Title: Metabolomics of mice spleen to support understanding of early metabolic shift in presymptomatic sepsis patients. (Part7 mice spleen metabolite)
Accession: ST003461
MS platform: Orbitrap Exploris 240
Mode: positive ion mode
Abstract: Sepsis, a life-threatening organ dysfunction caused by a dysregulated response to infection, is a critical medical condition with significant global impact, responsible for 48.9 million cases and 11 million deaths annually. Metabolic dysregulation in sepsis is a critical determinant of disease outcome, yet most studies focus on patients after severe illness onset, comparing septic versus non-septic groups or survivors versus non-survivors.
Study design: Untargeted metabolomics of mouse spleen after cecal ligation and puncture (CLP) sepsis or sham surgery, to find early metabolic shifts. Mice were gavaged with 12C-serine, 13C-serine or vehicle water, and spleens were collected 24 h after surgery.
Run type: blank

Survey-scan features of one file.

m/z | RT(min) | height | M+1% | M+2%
257.211 | 0.06 | 3.1e4 | - | -
481.817 | 0.07 | 8.2e4 | - | -
499.827 | 0.07 | 7.2e4 | - | -
149.972 | 0.07 | 6.5e4 | - | -
205.988 | 0.07 | 5.2e4 | - | -
376.820 | 0.07 | 4.7e4 | - | -
517.778 | 0.07 | 3.9e4 | - | -
183.102 | 0.07 | 3.1e4 | - | -
159.982 | 0.08 | 9.4e4 | - | -
173.961 | 0.08 | 6.8e4 | - | -
181.987 | 0.08 | 5.4e4 | - | -
100.932 | 0.08 | 5.1e4 | - | -
378.813 | 0.08 | 3.3e4 | - | -
141.102 | 0.08 | 3.1e4 | - | -
116.107 | 0.08 | 2.8e4 | - | -
278.888 | 0.09 | 1.2e5 | - | -
281.912 | 0.09 | 6.7e4 | - | -
133.959 | 0.09 | 5.4e4 | - | -
703.885 | 0.09 | 5.1e4 | - | -
145.954 | 0.09 | 4.7e4 | - | -
364.834 | 0.09 | 4.0e4 | - | -
296.899 | 0.09 | 3.8e4 | - | -
149.985 | 0.09 | 3.4e4 | - | -
71.086 | 0.09 | 3.2e4 | - | -
197.128 | 0.09 | 2.9e4 | - | -
246.862 | 0.10 | 6.4e4 | - | -
102.970 | 0.10 | 5.7e4 | - | -
144.983 | 0.10 | 4.5e4 | - | -
294.920 | 0.10 | 4.3e4 | - | -
145.967 | 0.10 | 4.1e4 | - | -
99.044 | 0.10 | 3.5e4 | - | -
113.071 | 0.10 | 3.2e4 | - | -
201.123 | 0.10 | 2.9e4 | - | -
146.165 | 0.10 | 2.9e4 | - | -
148.973 | 0.11 | 5.0e4 | - | -
122.974 | 0.11 | 4.7e4 | - | -
703.634 | 0.11 | 4.2e4 | - | -
95.085 | 0.11 | 3.9e4 | - | -
127.956 | 0.11 | 3.1e4 | - | -
158.974 | 0.11 | 2.7e4 | - | -
233.175 | 0.12 | 5.5e4 | - | -
180.102 | 0.12 | 5.0e4 | - | -
177.993 | 0.12 | 3.7e4 | - | -
120.081 | 0.12 | 3.5e4 | - | -
204.226 | 0.12 | 3.4e4 | - | -
151.985 | 0.12 | 3.0e4 | - | -
703.383 | 0.12 | 3.0e4 | - | -
130.032 | 0.12 | 2.6e4 | - | -
115.095 | 0.12 | 2.3e4 | - | -
277.201 | 0.14 | 3.9e4 | - | -
420.319 | 0.14 | 2.7e4 | - | -
663.330 | 0.15 | 3.4e4 | - | -
336.931 | 0.15 | 3.3e4 | - | -
103.979 | 0.16 | 6.4e4 | - | -
131.950 | 0.16 | 3.0e4 | - | -
172.133 | 0.16 | 2.6e4 | - | -
158.118 | 0.16 | 2.5e4 | - | -
101.107 | 0.17 | 3.6e4 | - | -
117.055 | 0.18 | 2.7e4 | - | -
512.300 | 0.19 | 6.4e4 | - | -
81.053 | 0.19 | 2.7e4 | - | -
768.447 | 0.19 | 2.3e4 | - | -
96.982 | 0.21 | 1.8e5 | - | -
73.028 | 0.21 | 3.6e4 | - | -
512.968 | 0.21 | 2.9e4 | - | -
243.195 | 0.21 | 2.9e4 | - | -
129.102 | 0.21 | 2.4e4 | - | -
305.179 | 0.21 | 2.4e4 | - | -
79.956 | 0.22 | 4.0e5 | - | -
81.954 | 0.22 | 1.9e5 | - | -
203.139 | 0.22 | 3.7e4 | - | -
401.866 | 0.22 | 2.7e4 | - | -
173.029 | 0.23 | 2.4e5 | - | -
98.980 | 0.23 | 8.9e4 | - | -
660.308 | 0.23 | 2.9e4 | - | -
175.026 | 0.23 | 2.4e4 | - | -
171.033 | 0.23 | 2.4e4 | - | -
767.946 | 0.24 | 3.4e4 | - | -
111.982 | 0.24 | 2.3e4 | - | -
169.097 | 0.25 | 2.8e4 | - | -
402.865 | 0.25 | 2.3e4 | - | -
677.335 | 0.26 | 5.1e4 | - | -
245.186 | 0.26 | 3.8e4 | - | -
97.966 | 0.28 | 8.3e4 | - | -
137.046 | 0.28 | 3.2e4 | - | -
279.093 | 0.28 | 2.3e4 | - | -
157.018 | 0.29 | 8.0e4 | - | -
158.017 | 0.29 | 7.4e4 | - | -
166.086 | 0.29 | 3.2e4 | - | -
231.170 | 0.29 | 2.8e4 | - | -
476.817 | 0.29 | 2.6e4 | - | -
172.033 | 0.29 | 2.6e4 | - | -
417.840 | 0.30 | 1.5e5 | 19 | -
485.830 | 0.30 | 2.3e4 | - | -
217.155 | 0.31 | 2.3e4 | - | -
403.860 | 0.32 | 8.3e4 | - | -
160.013 | 0.32 | 5.6e4 | - | -
512.634 | 0.32 | 5.0e4 | - | -
121.990 | 0.32 | 2.2e4 | - | -
450.846 | 0.33 | 3.0e4 | - | -
